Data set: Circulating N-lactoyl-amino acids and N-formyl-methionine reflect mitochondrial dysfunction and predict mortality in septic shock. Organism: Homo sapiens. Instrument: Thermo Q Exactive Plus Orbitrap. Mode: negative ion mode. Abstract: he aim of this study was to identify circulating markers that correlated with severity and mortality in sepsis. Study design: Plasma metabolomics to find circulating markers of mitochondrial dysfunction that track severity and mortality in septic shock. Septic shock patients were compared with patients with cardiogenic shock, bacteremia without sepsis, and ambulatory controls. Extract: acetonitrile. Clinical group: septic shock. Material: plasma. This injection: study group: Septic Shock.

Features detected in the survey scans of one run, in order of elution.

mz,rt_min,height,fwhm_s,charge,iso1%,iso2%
501.136,2.72,6.0e4,10,-,-,-
151.996,2.72,5.8e4,16,-,-,-
389.137,2.72,5.7e4,11,-,-,-
132.868,2.72,4.7e4,30,-,-,-
215.990,2.72,4.7e4,10,-,-,-
166.027,2.72,4.5e4,14,-,-,-
846.284,2.72,3.7e4,9,-,-,-
173.039,2.72,3.7e4,12,-,-,-
761.300,2.74,8.6e5,12,1,42,11
193.123,2.74,5.6e5,25,1,15,-
479.153,2.74,3.4e5,14,1,23,-
777.274,2.74,2.0e5,14,1,52,18
482.164,2.74,1.5e5,12,-,-,-
469.081,2.74,1.2e5,10,-,-,-
117.059,2.74,1.1e5,20,-,-,-
307.005,2.74,5.3e4,11,-,-,-
484.065,2.74,4.0e4,11,-,-,-
531.209,2.74,3.6e4,19,-,-,-
589.152,2.74,3.5e4,9,-,-,-
405.132,2.76,9.8e5,10,1,24,34
257.078,2.76,3.9e5,12,1,18,-
165.092,2.76,2.4e5,23,-,-,-
134.895,2.76,2.3e5,11,-,-,-
227.087,2.76,2.1e5,16,-,-,-
221.067,2.76,1.9e5,19,-,-,-
167.066,2.76,1.6e5,17,-,-,-
218.989,2.76,1.4e5,12,-,-,-
197.022,2.76,8.0e4,10,-,-,-
345.094,2.76,7.9e4,9,-,-,-
130.011,2.76,6.1e4,15,-,-,-
212.981,2.76,6.1e4,14,-,-,-
561.156,2.76,5.3e4,10,-,-,-
117.013,2.76,5.0e4,14,-,-,-
148.983,2.76,4.5e4,11,-,-,-
416.156,2.76,4.1e4,5,-,-,-
226.996,2.76,3.9e4,9,-,-,-
233.104,2.76,3.8e4,11,-,-,-
293.055,2.79,4.2e5,9,1,11,34
627.241,2.79,3.3e5,10,1,28,-
125.036,2.79,1.2e5,14,-,-,-
203.042,2.79,9.3e4,10,-,-,-
136.892,2.79,7.9e4,14,-,-,-
310.015,2.79,5.4e4,12,-,-,-
317.099,2.79,5.3e4,10,-,-,-
199.038,2.79,4.9e4,7,-,-,-
639.313,2.79,4.1e4,7,-,-,-
210.088,2.79,4.0e4,9,-,-,-
83.025,2.81,1.0e6,11,-,-,-
432.151,2.81,9.8e5,9,1,19,-
197.007,2.81,6.5e5,15,1,8,-
200.017,2.81,5.9e5,15,-,-,-
320.074,2.81,1.1e5,6,-,-,-
454.133,2.81,9.8e4,11,-,-,-
566.210,2.81,5.6e4,5,-,-,-
454.172,2.81,4.7e4,22,-,-,-
443.089,2.81,4.7e4,12,-,-,-
234.081,2.81,4.3e4,26,-,-,-
229.002,2.81,4.1e4,21,-,-,-
199.041,2.81,3.6e4,7,-,-,-
147.977,2.81,3.5e4,6,-,-,-
143.108,2.83,6.6e5,12,1,14,-
99.009,2.83,3.8e5,14,-,-,-
169.012,2.83,3.5e5,22,-,-,-
155.071,2.83,2.0e5,23,-,-,-
127.001,2.83,1.9e5,18,-,-,-
203.027,2.83,1.2e5,15,-,-,-
144.967,2.83,8.7e4,11,-,-,-
196.048,2.83,7.6e4,10,-,-,-
163.061,2.83,7.5e4,11,-,-,-
227.054,2.83,6.6e4,12,-,-,-
184.986,2.83,4.1e4,9,-,-,-
289.221,2.83,4.0e4,11,-,-,-
251.077,2.83,3.9e4,5,-,-,-
473.167,2.83,3.6e4,9,-,-,-
128.035,2.85,2.6e5,26,-,-,-
172.022,2.85,1.7e5,18,-,-,-
90.022,2.85,1.1e5,7,-,-,-
548.213,2.85,8.6e4,11,-,-,-
74.025,2.85,7.4e4,23,-,-,-
288.049,2.85,6.4e4,7,-,-,-
168.038,2.85,3.7e4,11,-,-,-
87.012,2.87,2.2e5,12,-,-,-
151.087,2.87,1.5e5,4,-,-,-
86.982,2.87,1.1e5,7,-,-,-
200.033,2.87,6.6e4,5,-,-,-
90.048,2.87,4.5e4,9,-,-,-
295.807,2.87,4.1e4,27,-,-,-
84.009,2.89,1.8e5,54,-,-,-
125.024,2.89,9.8e4,26,-,-,-
570.196,2.89,9.2e4,17,-,-,-
87.013,2.89,8.4e4,13,-,-,-
243.077,2.89,3.8e4,10,-,-,-
151.015,2.91,2.2e5,12,-,-,-
106.041,2.91,8.7e4,38,-,-,-
276.998,2.91,8.4e4,12,-,-,-
87.020,2.91,5.4e4,25,-,-,-
413.108,2.91,4.4e4,11,-,-,-
119.062,2.91,3.7e4,7,-,-,-
816.576,2.91,3.5e4,14,-,-,-
261.024,2.93,9.9e5,11,1,10,-
